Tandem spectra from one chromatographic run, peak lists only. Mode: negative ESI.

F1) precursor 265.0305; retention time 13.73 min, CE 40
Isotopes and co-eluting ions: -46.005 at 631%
msms = [
    (59.0141, 802),
    (96.9604, 4965),
    (119.1537, 554),
    (131.0143, 1913),
    (133.0096, 9999),
    (134.0094, 640),
    (208.9379, 680),
    (221.0236, 2776),
    (247.0239, 863),
    (265.0322, 2331)
]

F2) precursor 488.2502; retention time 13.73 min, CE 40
msms = [
    (59.7167, 6420),
    (64.7263, 6293),
    (119.5629, 6435),
    (131.0140, 9887),
    (155.2344, 6376),
    (192.6782, 6064),
    (302.4944, 7109),
    (488.2541, 9999)
]

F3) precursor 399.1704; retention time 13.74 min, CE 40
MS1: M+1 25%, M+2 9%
msms = [
    (154.9478, 9999),
    (154.9781, 168),
    (172.9585, 793),
    (363.1506, 160),
    (365.1284, 130),
    (381.1594, 314),
    (383.1379, 222),
    (399.1705, 1149)
]

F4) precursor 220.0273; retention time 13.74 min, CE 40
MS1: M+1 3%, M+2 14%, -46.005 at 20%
msms = [
    (88.0061, 506),
    (89.0025, 927),
    (117.9291, 350),
    (118.9262, 309),
    (143.9253, 547),
    (202.0170, 336),
    (202.8521, 255),
    (217.0967, 192),
    (220.0273, 9999)
]

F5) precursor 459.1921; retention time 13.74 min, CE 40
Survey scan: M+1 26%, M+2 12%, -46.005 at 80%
msms = [
    (52.9383, 1946),
    (84.0411, 2168),
    (148.9433, 1909),
    (154.9487, 9999),
    (160.0397, 2212),
    (214.9159, 2734),
    (302.2949, 3257),
    (373.7636, 2093),
    (399.1683, 2605)
]

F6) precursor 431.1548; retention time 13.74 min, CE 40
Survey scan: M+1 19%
msms = [
    (116.9289, 9999),
    (142.9251, 7333),
    (160.9359, 7743),
    (162.0103, 2368),
    (197.9623, 2502),
    (209.2637, 3405),
    (302.2947, 6220),
    (387.1470, 4021),
    (418.9217, 2654),
    (431.1538, 3420)
]

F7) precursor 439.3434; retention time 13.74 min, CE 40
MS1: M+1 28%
msms = [
    (102.6555, 2827),
    (141.4583, 2724),
    (167.0966, 2715),
    (229.5744, 2702),
    (323.2602, 5200),
    (439.3415, 9999)
]

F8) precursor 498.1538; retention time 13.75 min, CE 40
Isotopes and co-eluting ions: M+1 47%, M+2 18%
msms = [
    (302.2863, 2364),
    (414.1299, 3056),
    (438.1333, 5317),
    (456.1427, 9999)
]

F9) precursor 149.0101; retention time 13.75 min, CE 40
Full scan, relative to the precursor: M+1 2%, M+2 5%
msms = [
    (57.9381, 418),
    (70.0963, 403),
    (74.9910, 1814),
    (93.0017, 1182),
    (130.0179, 578),
    (149.0101, 9999)
]

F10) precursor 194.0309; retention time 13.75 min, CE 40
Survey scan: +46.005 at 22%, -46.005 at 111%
msms = [
    (59.0142, 9467),
    (62.9803, 9999),
    (101.1340, 8036)
]

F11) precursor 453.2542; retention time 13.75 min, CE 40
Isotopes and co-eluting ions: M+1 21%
msms = [
    (59.0141, 9999),
    (104.0671, 2790),
    (129.9016, 2524),
    (302.3014, 6274)
]

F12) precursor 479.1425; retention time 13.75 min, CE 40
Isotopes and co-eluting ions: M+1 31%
msms = [
    (116.9283, 9668),
    (234.9878, 6490),
    (302.2947, 9999),
    (355.0760, 5053),
    (435.1352, 6020),
    (479.1404, 7376)
]

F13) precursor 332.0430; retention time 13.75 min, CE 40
msms = [
    (71.9377, 3215),
    (122.9927, 3332),
    (142.9252, 8412),
    (143.9527, 4126),
    (181.0109, 3359),
    (208.7551, 3808),
    (302.2952, 9999),
    (332.0428, 7978)
]

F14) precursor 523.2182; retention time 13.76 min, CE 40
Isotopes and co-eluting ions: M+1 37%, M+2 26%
msms = [
    (116.9291, 5634),
    (153.0416, 3903),
    (302.2976, 9999),
    (505.2071, 8139)
]

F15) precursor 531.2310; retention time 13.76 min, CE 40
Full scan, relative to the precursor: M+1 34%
msms = [
    (81.7323, 7861),
    (88.5956, 8168),
    (115.2860, 9013),
    (175.2229, 8842),
    (315.8560, 9711),
    (351.8492, 9999)
]

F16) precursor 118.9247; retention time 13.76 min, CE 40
msms = [
    (99.9260, 238),
    (100.9265, 61),
    (101.9243, 399),
    (101.9308, 79),
    (118.9246, 9999)
]

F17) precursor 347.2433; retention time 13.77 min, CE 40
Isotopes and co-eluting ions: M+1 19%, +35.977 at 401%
msms = [
    (117.0620, 3576),
    (124.0046, 3847),
    (142.9245, 6479),
    (257.8285, 4477),
    (302.2687, 7675),
    (302.3084, 9999),
    (337.7034, 4043)
]

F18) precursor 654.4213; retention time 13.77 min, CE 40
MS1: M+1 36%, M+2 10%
msms = [
    (96.0428, 1443),
    (101.1363, 1339),
    (112.0406, 1244),
    (113.0362, 1736),
    (114.0202, 1804),
    (131.0468, 1523),
    (471.1940, 1290),
    (539.3899, 1866),
    (654.4188, 9999)
]

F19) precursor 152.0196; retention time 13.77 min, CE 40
msms = [
    (86.0624, 931),
    (132.0132, 9999),
    (133.0099, 3598),
    (152.0200, 1544)
]

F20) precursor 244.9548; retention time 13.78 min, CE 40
msms = [
    (52.0535, 166),
    (114.8739, 166),
    (116.1175, 159),
    (124.9953, 201),
    (142.9253, 9999),
    (143.9255, 732),
    (146.9078, 195),
    (209.8799, 180),
    (244.9551, 5224)
]

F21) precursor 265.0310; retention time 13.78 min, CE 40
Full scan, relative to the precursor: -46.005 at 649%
msms = [
    (96.9604, 3161),
    (131.0143, 2085),
    (133.0096, 9999),
    (142.9259, 636),
    (221.0236, 1883),
    (247.0215, 864),
    (265.0320, 2400)
]

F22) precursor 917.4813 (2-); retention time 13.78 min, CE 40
msms = [
    (265.6658, 717),
    (290.0884, 2569),
    (546.9172, 733),
    (572.8036, 714),
    (917.4847, 9999),
    (1155.4126, 778),
    (1208.0142, 873),
    (1544.8649, 1971),
    (1545.8320, 941),
    (1698.3835, 833)
]

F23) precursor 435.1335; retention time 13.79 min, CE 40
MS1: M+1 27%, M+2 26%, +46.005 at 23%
msms = [
    (174.8371, 3335),
    (233.9123, 3679),
    (246.8071, 3698),
    (249.1145, 3010),
    (302.2976, 7133),
    (435.1314, 9999)
]

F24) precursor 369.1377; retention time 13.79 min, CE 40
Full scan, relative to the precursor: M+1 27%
msms = [
    (59.0469, 2324),
    (93.9717, 2304),
    (95.1149, 2190),
    (99.9262, 5331),
    (104.9753, 2062),
    (115.9211, 7328),
    (116.9290, 9296),
    (144.9088, 2391),
    (315.1104, 2568),
    (369.1388, 9999)
]

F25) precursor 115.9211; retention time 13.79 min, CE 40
msms = [
    (99.9261, 4094),
    (100.9263, 119),
    (115.9210, 9999)
]

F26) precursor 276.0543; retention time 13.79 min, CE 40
msms = [
    (73.0751, 1037),
    (130.0177, 8085),
    (131.0141, 9999),
    (142.9251, 1701),
    (144.0331, 4682),
    (145.0297, 3130),
    (232.0474, 3330),
    (258.0441, 1701),
    (261.8635, 992),
    (276.0554, 2973)
]

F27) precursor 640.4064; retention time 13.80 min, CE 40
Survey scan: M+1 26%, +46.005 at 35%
msms = [
    (69.9298, 3115),
    (167.1779, 3269),
    (183.1263, 4692),
    (208.7878, 3681),
    (256.8455, 3774),
    (302.2888, 8661),
    (640.4054, 9999)
]

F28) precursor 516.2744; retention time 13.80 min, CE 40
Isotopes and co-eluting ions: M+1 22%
msms = [
    (77.2225, 9711),
    (111.8237, 8744),
    (191.9827, 8510),
    (263.3832, 9999),
    (270.8882, 8925)
]

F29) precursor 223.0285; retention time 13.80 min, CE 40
msms = [
    (55.9657, 953),
    (74.9908, 1698),
    (80.9704, 1372),
    (89.0024, 1066),
    (151.0008, 1186),
    (179.0108, 1291),
    (223.0293, 9999)
]

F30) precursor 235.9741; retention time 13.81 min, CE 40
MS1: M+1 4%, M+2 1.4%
msms = [
    (59.0140, 9999),
    (60.0174, 190),
    (191.9846, 784),
    (208.9505, 299),
    (235.9743, 496)
]

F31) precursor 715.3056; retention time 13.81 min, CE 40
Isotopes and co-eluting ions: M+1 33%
msms = [
    (63.4989, 1838),
    (66.1500, 1749),
    (202.3276, 1631),
    (302.3018, 2384),
    (666.5209, 2379),
    (715.3040, 9999)
]

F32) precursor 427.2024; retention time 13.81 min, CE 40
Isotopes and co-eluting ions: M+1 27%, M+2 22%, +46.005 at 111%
msms = [
    (168.9639, 6332),
    (182.9791, 9999),
    (260.0326, 2040),
    (302.2647, 1771),
    (302.3010, 3134),
    (395.1732, 2820),
    (427.2003, 4743)
]

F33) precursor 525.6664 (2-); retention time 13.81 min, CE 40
msms = [
    (78.9592, 9999),
    (88.0356, 1516),
    (120.1347, 1355),
    (123.6216, 1388),
    (124.0797, 1406),
    (127.8256, 1478),
    (134.0475, 2693),
    (197.9378, 1407),
    (302.2887, 2575),
    (568.0950, 1526)
]

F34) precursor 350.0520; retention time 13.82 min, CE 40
msms = [
    (58.1088, 9511),
    (114.8459, 7682),
    (289.9719, 9999)
]

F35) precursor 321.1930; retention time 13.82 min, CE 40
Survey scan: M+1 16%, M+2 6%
msms = [
    (74.9910, 368),
    (76.9703, 4545),
    (94.9809, 866),
    (134.9944, 397),
    (150.9893, 794),
    (152.9685, 316),
    (287.1509, 609),
    (303.1822, 4399),
    (305.1617, 609),
    (321.1928, 9999)
]

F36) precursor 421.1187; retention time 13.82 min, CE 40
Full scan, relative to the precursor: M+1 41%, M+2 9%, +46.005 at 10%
msms = [
    (99.9263, 906),
    (177.9037, 776),
    (233.9114, 1494),
    (234.9194, 951),
    (236.8609, 787),
    (237.8708, 2170),
    (251.9225, 2881),
    (255.9160, 517),
    (261.9433, 540),
    (421.1189, 9999)
]

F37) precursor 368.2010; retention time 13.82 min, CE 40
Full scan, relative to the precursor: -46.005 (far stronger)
msms = [
    (66.1725, 7489),
    (96.5350, 8583),
    (98.5432, 7773),
    (128.5296, 7348),
    (226.9827, 7636),
    (246.5543, 7939),
    (258.9302, 7919),
    (302.3061, 9999),
    (305.5282, 8549)
]

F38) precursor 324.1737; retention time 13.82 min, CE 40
msms = [
    (76.9704, 2024),
    (78.9671, 2600),
    (80.9276, 1401),
    (142.9242, 1683),
    (237.1691, 3142),
    (288.1521, 4089),
    (302.2953, 6362),
    (304.1845, 1544),
    (306.1656, 9999),
    (307.1902, 1592)
]

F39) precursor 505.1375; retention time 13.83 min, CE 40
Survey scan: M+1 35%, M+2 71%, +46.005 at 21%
msms = [
    (54.8168, 3750),
    (57.2270, 3657),
    (94.3655, 4123),
    (97.6896, 4162),
    (114.1796, 3735),
    (131.2190, 3896),
    (132.5320, 3745),
    (209.5006, 4357),
    (222.2558, 3789),
    (505.1354, 9999)
]

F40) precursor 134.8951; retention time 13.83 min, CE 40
msms = [
    (99.9261, 550),
    (100.9261, 55),
    (120.9772, 55),
    (134.8950, 9999)
]

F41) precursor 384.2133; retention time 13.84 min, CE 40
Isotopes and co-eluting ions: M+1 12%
msms = [
    (52.9031, 522),
    (59.0141, 9999),
    (60.0174, 740),
    (61.0182, 595),
    (121.0175, 539),
    (302.2773, 803),
    (302.3076, 743),
    (324.1950, 881)
]

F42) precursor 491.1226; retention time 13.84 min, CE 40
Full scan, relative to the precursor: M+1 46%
msms = [
    (245.2079, 2632),
    (302.2834, 3757),
    (400.3168, 2949),
    (491.1233, 9999)
]

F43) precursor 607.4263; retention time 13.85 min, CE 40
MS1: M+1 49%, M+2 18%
msms = [
    (59.0140, 9999),
    (209.2163, 1180),
    (302.2784, 1987),
    (302.3105, 1427),
    (348.4046, 1158),
    (547.4025, 5620)
]

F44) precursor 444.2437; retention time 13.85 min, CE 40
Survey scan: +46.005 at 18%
msms = [
    (305.0789, 1649),
    (374.1202, 1190),
    (444.2432, 9999)
]

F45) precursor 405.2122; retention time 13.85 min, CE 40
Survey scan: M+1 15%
msms = [
    (65.0960, 3022),
    (92.9506, 3396),
    (139.1513, 3130),
    (210.9053, 3266),
    (302.2965, 9999),
    (405.2126, 5937)
]

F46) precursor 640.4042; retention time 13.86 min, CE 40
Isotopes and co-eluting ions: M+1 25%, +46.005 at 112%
msms = [
    (99.0855, 6362),
    (378.7538, 6767),
    (600.6457, 7338),
    (640.4099, 9999)
]

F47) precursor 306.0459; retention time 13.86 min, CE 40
msms = [
    (91.9419, 868),
    (130.0177, 1900),
    (131.0140, 2071),
    (153.8981, 948),
    (174.0247, 7265),
    (175.0210, 7411),
    (262.0384, 1838),
    (288.0356, 9999),
    (302.2792, 972),
    (306.0468, 2527)
]

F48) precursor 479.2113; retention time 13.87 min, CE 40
msms = [
    (52.9809, 2063),
    (95.0810, 2097),
    (105.1052, 2353),
    (116.9279, 3708),
    (234.9871, 3259),
    (302.2931, 3530),
    (435.1343, 2580),
    (479.2092, 9999)
]

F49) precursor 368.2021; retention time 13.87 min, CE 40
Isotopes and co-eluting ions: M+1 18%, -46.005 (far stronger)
msms = [
    (101.1396, 6625),
    (195.1285, 5790),
    (208.9373, 6869),
    (302.2784, 8998),
    (302.3123, 9999)
]

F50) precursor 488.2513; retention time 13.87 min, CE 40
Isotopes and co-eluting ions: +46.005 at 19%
msms = [
    (110.0891, 2959),
    (130.0177, 3935),
    (131.0140, 5551),
    (136.1741, 2878),
    (243.0463, 2756),
    (279.8402, 2702),
    (302.2703, 4650),
    (302.3055, 5815),
    (444.2416, 4355),
    (488.2495, 9999)
]

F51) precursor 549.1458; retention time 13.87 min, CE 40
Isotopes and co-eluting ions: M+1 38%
msms = [
    (80.0069, 2849),
    (142.9254, 9999),
    (202.9716, 2925),
    (230.2884, 3200),
    (235.1950, 2942),
    (267.0338, 3225),
    (302.2682, 5639),
    (302.3080, 7841),
    (304.1843, 3610),
    (549.1409, 4668)
]

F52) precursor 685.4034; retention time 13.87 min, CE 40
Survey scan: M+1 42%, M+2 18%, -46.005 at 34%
msms = [
    (118.1080, 2793),
    (286.7982, 2702),
    (288.0533, 2661),
    (302.2841, 5385),
    (363.1484, 4184),
    (381.1614, 9999),
    (592.3075, 3581),
    (625.3859, 4472)
]

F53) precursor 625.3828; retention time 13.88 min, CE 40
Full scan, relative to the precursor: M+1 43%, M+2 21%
msms = [
    (101.1403, 539),
    (171.0881, 618),
    (207.0276, 567),
    (363.1487, 2900),
    (381.1597, 9999),
    (564.4336, 660),
    (592.6908, 772),
    (625.3806, 2073)
]

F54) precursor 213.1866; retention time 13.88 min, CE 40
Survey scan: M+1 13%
msms = [
    (53.2963, 102),
    (213.1866, 9999)
]

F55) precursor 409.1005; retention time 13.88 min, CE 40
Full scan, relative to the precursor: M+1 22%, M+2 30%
msms = [
    (59.0141, 342),
    (97.9319, 134),
    (99.9261, 383),
    (100.9341, 497),
    (115.9211, 6503),
    (116.9289, 9999),
    (180.8909, 6733),
    (302.2790, 144),
    (329.1431, 724),
    (409.1013, 888)
]

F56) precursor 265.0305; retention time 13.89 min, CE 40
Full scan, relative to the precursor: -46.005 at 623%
msms = [
    (59.0140, 842),
    (96.9604, 1929),
    (131.0141, 1754),
    (133.0095, 9999),
    (150.8271, 670),
    (209.0366, 1012),
    (221.0245, 2121),
    (247.0196, 851),
    (265.0307, 3828)
]

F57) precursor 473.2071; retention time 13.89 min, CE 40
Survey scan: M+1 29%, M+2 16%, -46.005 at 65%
msms = [
    (74.9795, 5639),
    (80.9684, 5938),
    (168.9628, 7154),
    (183.8141, 6186),
    (237.9896, 5354),
    (302.2761, 9999),
    (302.3097, 8188),
    (455.1427, 6712)
]

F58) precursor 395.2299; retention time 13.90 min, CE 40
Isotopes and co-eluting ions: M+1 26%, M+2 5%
msms = [
    (59.0140, 9999),
    (69.9865, 201),
    (75.0595, 171),
    (114.9360, 175),
    (150.9896, 583),
    (302.2826, 768),
    (303.1845, 337),
    (335.2071, 760),
    (387.8024, 225)
]

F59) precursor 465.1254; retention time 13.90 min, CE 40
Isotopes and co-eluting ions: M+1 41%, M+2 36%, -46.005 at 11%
msms = [
    (115.9212, 4145),
    (116.9287, 9999),
    (130.9442, 1755),
    (233.9117, 2619),
    (237.8704, 1780),
    (251.9230, 3352),
    (302.3057, 2272),
    (406.0950, 1937),
    (421.1168, 7978),
    (465.1247, 9911)
]

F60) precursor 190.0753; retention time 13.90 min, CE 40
msms = [
    (59.0141, 8788),
    (129.8997, 8505),
    (158.0505, 9999),
    (158.1415, 7577)
]

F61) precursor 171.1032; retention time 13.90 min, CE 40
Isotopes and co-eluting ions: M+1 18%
msms = [
    (168.0050, 895),
    (171.1035, 9999)
]

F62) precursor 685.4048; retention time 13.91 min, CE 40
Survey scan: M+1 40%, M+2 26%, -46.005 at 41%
msms = [
    (229.7793, 1992),
    (363.1491, 5268),
    (381.1609, 9999),
    (625.3853, 4040)
]

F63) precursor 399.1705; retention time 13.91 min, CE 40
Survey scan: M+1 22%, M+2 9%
msms = [
    (154.9478, 9999),
    (154.9787, 167),
    (172.9582, 697),
    (363.1507, 102),
    (381.1605, 352),
    (383.1396, 148),
    (399.1703, 1092)
]

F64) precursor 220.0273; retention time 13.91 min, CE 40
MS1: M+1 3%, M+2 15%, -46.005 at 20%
msms = [
    (87.0064, 295),
    (88.0060, 457),
    (89.0028, 1006),
    (117.9290, 323),
    (118.9258, 285),
    (143.9254, 652),
    (161.9358, 193),
    (202.0174, 313),
    (202.8495, 277),
    (220.0272, 9999)
]

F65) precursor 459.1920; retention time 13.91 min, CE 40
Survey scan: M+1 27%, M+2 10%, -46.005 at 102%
msms = [
    (71.0719, 1031),
    (154.9477, 9999),
    (214.9140, 2127),
    (302.2796, 1423),
    (399.1706, 2391)
]

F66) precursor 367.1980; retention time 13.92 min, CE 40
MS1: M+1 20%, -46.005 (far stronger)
msms = [
    (51.5790, 7021),
    (70.2361, 7348),
    (77.1630, 7670),
    (142.9260, 9999),
    (169.6664, 6703),
    (302.2734, 8393),
    (302.3069, 8954)
]

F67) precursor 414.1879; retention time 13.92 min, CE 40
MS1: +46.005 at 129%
msms = [
    (99.9263, 1778),
    (100.9261, 1149),
    (101.9240, 1172),
    (154.9477, 2802),
    (155.9474, 878),
    (168.9635, 9999),
    (169.9633, 6357),
    (186.9743, 1007),
    (348.1351, 1156),
    (414.1853, 1512)
]

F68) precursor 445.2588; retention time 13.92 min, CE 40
msms = [
    (98.0016, 4064),
    (99.0090, 2373),
    (101.1290, 2220),
    (300.8171, 2479),
    (302.2740, 3869),
    (399.2214, 9999),
    (413.6992, 2521)
]

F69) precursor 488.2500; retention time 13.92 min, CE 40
msms = [
    (61.9372, 1157),
    (114.8369, 1348),
    (130.0181, 1922),
    (131.0145, 1420),
    (132.0268, 1246),
    (183.0127, 3701),
    (311.1692, 9999),
    (312.1721, 2907),
    (488.2504, 2954)
]

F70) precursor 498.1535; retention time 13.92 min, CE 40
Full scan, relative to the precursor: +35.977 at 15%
msms = [
    (153.9147, 1058),
    (167.9302, 843),
    (186.9961, 801),
    (302.3078, 939),
    (396.1240, 1076),
    (412.1564, 1296),
    (414.1314, 2396),
    (438.1343, 4445),
    (456.1430, 9999)
]

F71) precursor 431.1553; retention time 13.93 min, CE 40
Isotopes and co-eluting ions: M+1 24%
msms = [
    (59.0142, 2430),
    (97.0995, 2328),
    (115.9207, 3303),
    (116.9289, 9569),
    (142.9254, 9521),
    (160.9360, 9999),
    (294.1871, 2370),
    (302.2925, 5634),
    (387.1511, 4384),
    (431.1551, 5185)
]

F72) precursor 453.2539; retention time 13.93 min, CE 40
msms = [
    (59.0141, 9999),
    (116.9292, 2339),
    (302.2948, 4309),
    (335.3637, 1892)
]

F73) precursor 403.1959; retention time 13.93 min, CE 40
msms = [
    (76.9704, 3264),
    (150.9878, 1387),
    (302.2757, 1944),
    (302.3055, 2815),
    (303.1828, 5356),
    (321.1931, 9999)
]

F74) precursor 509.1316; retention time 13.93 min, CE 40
msms = [
    (97.1149, 1654),
    (114.8396, 1731),
    (116.9288, 9999),
    (155.8823, 1572),
    (208.7785, 1656),
    (302.2794, 4470),
    (475.8389, 1608)
]

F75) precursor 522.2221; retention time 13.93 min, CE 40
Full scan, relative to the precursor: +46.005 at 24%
msms = [
    (67.7567, 3515),
    (89.6298, 4187),
    (129.2282, 4143),
    (211.0106, 4746),
    (302.2980, 5512),
    (504.2099, 9999)
]

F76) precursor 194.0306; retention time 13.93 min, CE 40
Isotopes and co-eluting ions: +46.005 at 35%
msms = [
    (129.9920, 7284),
    (130.0180, 9999),
    (164.1326, 8808),
    (172.9449, 9071)
]

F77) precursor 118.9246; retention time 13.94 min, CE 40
msms = [
    (99.9261, 211),
    (101.9244, 376),
    (118.9246, 9999)
]

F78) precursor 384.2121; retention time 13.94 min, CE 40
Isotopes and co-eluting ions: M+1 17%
msms = [
    (59.0140, 9999),
    (60.0173, 815),
    (235.9746, 628),
    (300.9202, 554),
    (324.1944, 912),
    (333.8452, 499)
]

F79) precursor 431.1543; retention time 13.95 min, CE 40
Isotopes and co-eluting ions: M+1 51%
msms = [
    (59.0138, 1754),
    (86.9881, 1490),
    (116.9289, 9999),
    (142.9255, 6913),
    (160.9359, 8085),
    (292.0589, 1583),
    (302.3079, 3230),
    (352.0080, 1391),
    (387.1493, 2685),
    (431.1542, 4858)
]

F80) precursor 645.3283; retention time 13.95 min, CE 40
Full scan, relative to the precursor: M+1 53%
msms = [
    (183.0127, 2317),
    (302.2790, 1439),
    (302.3135, 779),
    (311.1691, 9999),
    (323.2965, 809),
    (333.9758, 712),
    (645.3262, 1743)
]

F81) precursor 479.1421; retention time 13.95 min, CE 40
msms = [
    (62.9790, 3304),
    (116.9286, 9999),
    (163.0087, 3262),
    (435.1323, 3552),
    (479.1382, 7744)
]

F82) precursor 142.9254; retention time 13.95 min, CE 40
msms = [
    (99.9263, 182),
    (142.9253, 9999)
]

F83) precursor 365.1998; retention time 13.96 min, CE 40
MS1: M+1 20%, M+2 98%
msms = [
    (120.9773, 9135),
    (138.9882, 2106),
    (183.0139, 2529),
    (236.2995, 969),
    (248.8234, 980),
    (311.1687, 9999),
    (365.2014, 1571)
]

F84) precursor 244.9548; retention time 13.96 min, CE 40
msms = [
    (74.9912, 174),
    (114.9227, 154),
    (142.9253, 9999),
    (143.9256, 717),
    (157.8775, 169),
    (244.9552, 4597)
]

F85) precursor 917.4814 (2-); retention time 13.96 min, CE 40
msms = [
    (126.0561, 725),
    (154.0516, 575),
    (290.0897, 3579),
    (302.3022, 896),
    (804.0533, 525),
    (843.5752, 580),
    (917.4829, 9999),
    (1300.2185, 536),
    (1544.8574, 1822),
    (1545.8364, 1005)
]

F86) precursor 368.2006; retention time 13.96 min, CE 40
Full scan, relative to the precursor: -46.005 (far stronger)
msms = [
    (65.0961, 2783),
    (114.0496, 2103),
    (152.1142, 2469),
    (302.2920, 9999),
    (342.3011, 2500)
]

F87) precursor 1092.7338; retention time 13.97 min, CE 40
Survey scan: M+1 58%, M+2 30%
msms = [
    (183.0120, 4443),
    (223.8725, 623),
    (231.0652, 696),
    (256.2846, 596),
    (263.1766, 737),
    (311.1693, 9999),
    (609.3060, 726),
    (617.4659, 837),
    (942.0037, 714)
]

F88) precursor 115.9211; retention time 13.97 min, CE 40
msms = [
    (99.9261, 3889),
    (100.9263, 117),
    (115.9210, 9999)
]

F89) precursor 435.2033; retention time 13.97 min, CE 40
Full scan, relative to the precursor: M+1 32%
msms = [
    (96.9603, 5131),
    (160.1555, 2436),
    (206.2109, 2583),
    (233.9145, 3254),
    (302.2725, 3726),
    (302.3055, 5379),
    (353.2019, 7418),
    (435.2036, 9999)
]

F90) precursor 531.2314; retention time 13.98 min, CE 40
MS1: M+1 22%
msms = [
    (75.9334, 5151),
    (208.7571, 6064),
    (263.7104, 5458),
    (302.2980, 9999)
]

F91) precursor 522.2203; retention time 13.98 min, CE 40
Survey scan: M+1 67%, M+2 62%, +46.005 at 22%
msms = [
    (149.1336, 3579),
    (165.9648, 3117),
    (302.3095, 9999),
    (325.2736, 3337),
    (504.2102, 7704),
    (522.2208, 3479)
]

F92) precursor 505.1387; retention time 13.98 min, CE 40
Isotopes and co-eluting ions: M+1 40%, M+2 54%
msms = [
    (82.1818, 4113),
    (93.3608, 3681),
    (115.3074, 3691),
    (129.3816, 3662),
    (147.9491, 4182),
    (463.2055, 4487),
    (505.1355, 9999)
]

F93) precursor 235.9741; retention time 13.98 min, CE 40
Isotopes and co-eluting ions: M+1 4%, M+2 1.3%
msms = [
    (59.0140, 9999),
    (60.0174, 205),
    (191.9847, 745),
    (208.9507, 228),
    (235.9743, 477)
]

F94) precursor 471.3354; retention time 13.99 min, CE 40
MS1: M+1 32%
msms = [
    (142.9267, 1073),
    (184.9135, 1017),
    (208.9774, 5629),
    (210.9574, 2086),
    (226.9872, 7089),
    (282.2230, 9999),
    (305.8626, 862),
    (363.1484, 2419),
    (381.1608, 6747),
    (471.3345, 5927)
]

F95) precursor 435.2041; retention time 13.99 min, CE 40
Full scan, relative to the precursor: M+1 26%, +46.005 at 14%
msms = [
    (96.9604, 5200),
    (99.9261, 1205),
    (136.8402, 1382),
    (290.2879, 1461),
    (302.2862, 1677),
    (353.2007, 9999),
    (405.1229, 2143),
    (435.2039, 5639)
]

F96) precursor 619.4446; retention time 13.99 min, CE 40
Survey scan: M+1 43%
msms = [
    (80.9677, 2425),
    (97.0010, 2571),
    (110.1237, 2495),
    (297.2434, 9999),
    (302.2808, 5639),
    (495.6507, 2795)
]

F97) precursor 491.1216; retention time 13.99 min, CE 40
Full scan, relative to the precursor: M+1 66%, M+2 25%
msms = [
    (70.9272, 2303),
    (142.9258, 3044),
    (267.7681, 3015),
    (275.3168, 2331),
    (277.9187, 4399),
    (284.2194, 2580),
    (318.3481, 2563),
    (350.9189, 2912),
    (361.8574, 2788),
    (491.1221, 9999)
]

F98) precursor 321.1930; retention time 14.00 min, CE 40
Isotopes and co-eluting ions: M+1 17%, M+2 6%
msms = [
    (74.9910, 342),
    (76.9703, 4648),
    (94.9809, 837),
    (134.9943, 417),
    (150.9893, 886),
    (152.9687, 348),
    (287.1512, 662),
    (303.1822, 4265),
    (305.1616, 671),
    (321.1928, 9999)
]

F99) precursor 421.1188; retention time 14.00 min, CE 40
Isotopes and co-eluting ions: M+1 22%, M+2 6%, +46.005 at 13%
msms = [
    (80.9653, 941),
    (177.9031, 815),
    (233.9122, 1667),
    (234.9194, 1543),
    (236.8620, 806),
    (237.8714, 1991),
    (251.9228, 2583),
    (261.9432, 1194),
    (406.0922, 710),
    (421.1187, 9999)
]

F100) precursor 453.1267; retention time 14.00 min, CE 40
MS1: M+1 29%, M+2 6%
msms = [
    (59.0140, 605),
    (99.9262, 362),
    (100.9343, 387),
    (115.9211, 5927),
    (116.9082, 179),
    (116.9289, 9999),
    (180.8909, 6645),
    (302.3048, 199),
    (373.1688, 503),
    (453.1258, 702)
]

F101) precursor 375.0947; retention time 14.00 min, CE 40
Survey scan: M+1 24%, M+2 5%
msms = [
    (99.9263, 483),
    (100.9339, 858),
    (115.9211, 9999),
    (116.9290, 3764),
    (131.0133, 962),
    (132.9236, 234),
    (164.8959, 3235),
    (302.2917, 280),
    (345.1517, 305),
    (375.0938, 1660)
]

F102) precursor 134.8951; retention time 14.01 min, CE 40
msms = [
    (99.9262, 595),
    (120.9776, 91),
    (134.8951, 9999)
]

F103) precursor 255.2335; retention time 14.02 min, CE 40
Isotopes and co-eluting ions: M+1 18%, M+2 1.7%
msms = [
    (77.0203, 99),
    (255.2337, 9999)
]

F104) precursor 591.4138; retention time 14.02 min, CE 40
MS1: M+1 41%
msms = [
    (86.9193, 3415),
    (142.8597, 2885),
    (147.0202, 2866),
    (264.2715, 3613),
    (269.2113, 3779),
    (302.2878, 9999)
]

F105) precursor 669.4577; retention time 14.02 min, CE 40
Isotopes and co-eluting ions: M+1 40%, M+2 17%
msms = [
    (137.9252, 2180),
    (302.2984, 3650),
    (547.5738, 2040),
    (588.9388, 2381),
    (669.4565, 9999)
]

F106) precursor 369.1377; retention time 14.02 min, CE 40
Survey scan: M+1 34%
msms = [
    (99.9264, 3222),
    (115.9211, 9999),
    (116.9210, 1332),
    (116.9292, 9545),
    (302.3015, 1582),
    (311.1029, 1540),
    (369.1395, 4633)
]

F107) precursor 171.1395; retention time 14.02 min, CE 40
msms = [
    (148.1581, 974),
    (171.1392, 9999)
]

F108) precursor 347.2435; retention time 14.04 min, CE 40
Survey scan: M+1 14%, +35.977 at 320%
msms = [
    (59.0140, 5142),
    (80.9753, 4079),
    (142.9250, 4828),
    (172.1999, 3866),
    (188.0761, 3723),
    (208.9236, 4554),
    (274.0020, 4151),
    (302.2893, 9999)
]

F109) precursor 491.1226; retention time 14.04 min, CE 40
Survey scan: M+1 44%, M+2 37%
msms = [
    (101.1406, 2544),
    (137.1783, 1971),
    (146.0063, 2365),
    (170.9447, 2331),
    (181.8256, 2020),
    (310.1582, 2541),
    (321.9257, 2954),
    (491.1199, 9999)
]

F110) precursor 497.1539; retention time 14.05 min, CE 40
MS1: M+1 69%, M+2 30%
msms = [
    (100.9335, 418),
    (115.9212, 5576),
    (116.9289, 9999),
    (180.8909, 6728),
    (241.8863, 482),
    (243.8654, 493),
    (410.1110, 561),
    (417.1952, 445),
    (437.1332, 3047),
    (497.1550, 393)
]

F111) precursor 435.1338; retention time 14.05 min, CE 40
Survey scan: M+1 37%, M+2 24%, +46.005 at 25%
msms = [
    (55.0517, 1399),
    (129.9062, 1623),
    (209.2313, 1747),
    (237.8703, 1581),
    (268.3187, 1319),
    (276.9178, 1286),
    (302.2999, 2768),
    (435.1317, 9999)
]

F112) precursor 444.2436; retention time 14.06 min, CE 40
msms = [
    (89.8925, 933),
    (95.9785, 976),
    (116.9295, 1175),
    (354.8619, 1028),
    (444.2449, 9999)
]

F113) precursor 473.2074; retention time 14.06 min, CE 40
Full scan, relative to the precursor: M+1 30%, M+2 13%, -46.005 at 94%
msms = [
    (74.8774, 8891),
    (101.1334, 9360),
    (210.9768, 9999),
    (228.9825, 9428),
    (302.2958, 8823)
]

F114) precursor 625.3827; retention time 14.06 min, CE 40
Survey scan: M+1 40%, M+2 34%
msms = [
    (139.0500, 363),
    (175.0554, 476),
    (210.9569, 558),
    (261.1451, 370),
    (363.1497, 2783),
    (365.1277, 613),
    (381.1598, 9999),
    (478.7046, 436),
    (512.6752, 452),
    (625.3843, 2141)
]

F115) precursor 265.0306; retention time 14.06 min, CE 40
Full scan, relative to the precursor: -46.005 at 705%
msms = [
    (87.0545, 608),
    (96.9603, 2213),
    (131.0143, 1965),
    (133.0095, 9999),
    (135.0040, 829),
    (142.9261, 663),
    (194.9232, 614),
    (221.0238, 1820),
    (265.0326, 3452)
]

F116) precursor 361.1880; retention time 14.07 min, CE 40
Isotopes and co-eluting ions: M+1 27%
msms = [
    (79.9572, 9143),
    (276.8637, 5931),
    (302.3104, 9999)
]

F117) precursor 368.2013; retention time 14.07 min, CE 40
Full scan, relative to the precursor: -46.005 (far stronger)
msms = [
    (71.9239, 3994),
    (112.9423, 4609),
    (157.9951, 3964),
    (270.7985, 5297),
    (302.2799, 9999)
]

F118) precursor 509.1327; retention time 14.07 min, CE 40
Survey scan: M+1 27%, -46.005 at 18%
msms = [
    (55.9909, 1062),
    (116.9290, 9999),
    (302.2885, 5624),
    (420.4350, 1582)
]

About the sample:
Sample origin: Mus musculus
Acquired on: Thermo Q Exactive HF hybrid Orbitrap
Study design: Metabolomics of the anterior cingulate cortex of two autism mouse models (Shank3b knockout and FMR1 knockout) compared with their wild-type controls. The design has four mice per genotype plus pooled QC runs.
Sample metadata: genotype: wild type; material: anterior cingulate cortex; strain: C57 (wild-type control for Shank3b); sample source: Anterior Cingulate Cortex; treatment: WT
Dataset: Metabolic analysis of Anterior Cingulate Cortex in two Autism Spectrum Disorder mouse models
